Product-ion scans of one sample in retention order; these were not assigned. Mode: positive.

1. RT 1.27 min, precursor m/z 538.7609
70.0649 (14%)  84.0437 (4%)  98.0601 (5%)  126.0536 (6%)  127.0860 (55%)  130.0509 (11%)  147.0774 (44%)  155.0812 (53%)  156.0820 (5%)  172.0700 (6%)  181.0980 (7%)  195.1111 (10%)  209.0912 (6%)  212.1387 (4%)  226.1192 (14%)  227.1032 (9%)  228.1061 (5%)  244.1300 (100%)  245.1330 (11%)  252.1351 (16%)  261.0556 (4%)  283.1400 (8%)  323.1732 (8%)  353.1710 (4%)  437.1789 (6%)  461.7440 (5%)  477.2521 (5%)  534.2608 (5%)

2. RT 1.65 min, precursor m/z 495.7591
70.0632 (22%)  84.0444 (7%)  126.0548 (16%)  127.0864 (100%)  128.0903 (7%)  129.0643 (7%)  129.1017 (13%)  147.0739 (9%)  155.0820 (61%)  156.0820 (11%)  181.0723 (7%)  195.1143 (9%)  198.1242 (11%)  213.1232 (10%)  226.1179 (17%)  228.9741 (7%)  244.1282 (27%)  252.1350 (14%)  253.1402 (6%)  365.1573 (11%)  370.1981 (9%)  370.7036 (6%)  382.1874 (7%)  409.2176 (6%)  418.7227 (11%)  454.2399 (12%)  462.2101 (6%)  467.7185 (6%)

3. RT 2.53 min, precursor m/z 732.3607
110.0713 (38%)  126.0548 (5%)  167.0933 (8%)  178.0726 (6%)  195.1129 (5%)  224.1150 (8%)  240.0985 (5%)  244.1306 (10%)  297.1192 (7%)  341.6868 (5%)  390.2122 (18%)  390.7133 (9%)  403.1620 (3%)  420.1888 (4%)  438.7379 (13%)  439.2399 (7%)  463.2055 (66%)  464.2089 (17%)  465.2122 (3%)  487.2649 (29%)  487.7661 (19%)  488.2682 (7%)  491.2000 (69%)  492.2028 (19%)  493.2054 (3%)  588.2525 (7%)  682.3622 (9%)  732.3600 (100%)

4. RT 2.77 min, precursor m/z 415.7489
70.0648 (17%)  129.1018 (4%)  197.1044 (20%)  199.1410 (6%)  213.1254 (13%)  214.1301 (44%)  215.1332 (5%)  247.1669 (9%)  261.1647 (6%)  299.2199 (25%)  300.2220 (5%)  311.1839 (4%)  327.2151 (100%)  328.2171 (20%)

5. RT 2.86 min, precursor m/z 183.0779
95.0254 (6%)  98.9756 (10%)  100.9914 (66%)  104.0318 (4%)  113.0355 (5%)  115.0068 (6%)  116.9869 (4%)  117.0386 (11%)  119.0013 (25%)  124.9917 (12%)  126.0439 (23%)  137.0121 (10%)  139.0522 (34%)  143.0018 (18%)  145.0173 (100%)  148.0566 (9%)  161.0650 (21%)  163.0279 (76%)  181.0393 (14%)

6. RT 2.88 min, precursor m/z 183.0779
82.9800 (7%)  95.0261 (4%)  98.9751 (15%)  100.9908 (84%)  104.0304 (10%)  113.0355 (11%)  117.0389 (13%)  119.0024 (39%)  124.9911 (11%)  126.0441 (18%)  137.0115 (11%)  139.0517 (35%)  143.0017 (20%)  145.0181 (100%)  146.0222 (4%)  148.0565 (5%)  161.0134 (12%)  161.0650 (23%)  163.0283 (64%)  181.0386 (26%)

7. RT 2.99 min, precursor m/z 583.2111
481.2635 (48%)  482.2658 (11%)  583.2111 (100%)

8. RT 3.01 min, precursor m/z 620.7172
86.0955 (20%)  133.0851 (8%)  148.0611 (9%)  205.0920 (8%)  226.1192 (8%)  229.1190 (10%)  245.0788 (20%)  269.9394 (8%)  331.9542 (11%)  340.1534 (8%)  353.9615 (8%)  360.1028 (11%)  393.9720 (20%)  407.2341 (18%)  409.1775 (13%)  410.1773 (8%)  413.9771 (11%)  415.9778 (14%)  438.2318 (17%)  455.9853 (11%)  457.9836 (10%)  475.9943 (20%)  477.9883 (30%)  504.2831 (9%)  540.0091 (100%)  541.0156 (9%)  558.0202 (27%)  559.2446 (9%)

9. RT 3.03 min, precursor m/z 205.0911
98.9751 (6%)  100.9907 (63%)  104.0305 (4%)  112.9909 (4%)  113.0365 (5%)  117.0391 (13%)  119.0020 (27%)  124.9910 (7%)  126.0441 (20%)  137.0123 (7%)  139.0516 (45%)  143.0015 (11%)  145.0176 (100%)  148.0565 (9%)  152.0594 (4%)  161.0121 (5%)  161.0658 (38%)  163.0282 (78%)  181.0399 (18%)  183.0784 (18%)  187.0283 (5%)  189.0440 (59%)  205.0921 (7%)

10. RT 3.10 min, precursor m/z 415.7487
70.0646 (15%)  195.1125 (5%)  197.1045 (20%)  199.1420 (4%)  213.1253 (16%)  214.1303 (51%)  215.1321 (5%)  247.1671 (6%)  261.1636 (7%)  299.2196 (30%)  310.1806 (4%)  311.1833 (7%)  327.2150 (100%)  328.2174 (23%)

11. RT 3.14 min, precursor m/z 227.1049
100.9906 (48%)  113.0364 (7%)  117.0383 (8%)  119.0016 (20%)  124.9911 (7%)  126.0441 (13%)  137.0121 (6%)  139.0522 (32%)  143.0023 (10%)  145.0177 (100%)  148.0574 (6%)  152.0593 (6%)  161.0131 (8%)  161.0649 (59%)  163.0283 (71%)  174.0721 (5%)  181.0391 (18%)  183.0789 (24%)  187.0292 (5%)  189.0445 (69%)  190.0479 (7%)  205.0914 (29%)  207.0545 (57%)  225.0650 (6%)  227.1038 (11%)

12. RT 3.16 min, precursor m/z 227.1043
100.9913 (52%)  113.0363 (5%)  117.0386 (7%)  119.0016 (25%)  124.9911 (6%)  126.0442 (18%)  137.0137 (6%)  139.0517 (35%)  143.0014 (7%)  145.0177 (100%)  146.0204 (4%)  148.0568 (10%)  152.0605 (5%)  161.0117 (4%)  161.0651 (52%)  163.0280 (76%)  174.0734 (4%)  181.0392 (26%)  183.0784 (29%)  187.0286 (5%)  189.0439 (86%)  205.0919 (28%)  207.0547 (61%)  225.0651 (6%)  227.1046 (9%)

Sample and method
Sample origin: Homo sapiens
Acquired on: maXis
Treatment: after tooth brushing
Time: time point 2
Material: saliva
Extract: methanol
Dataset: SEED - Saliva Metabolomics
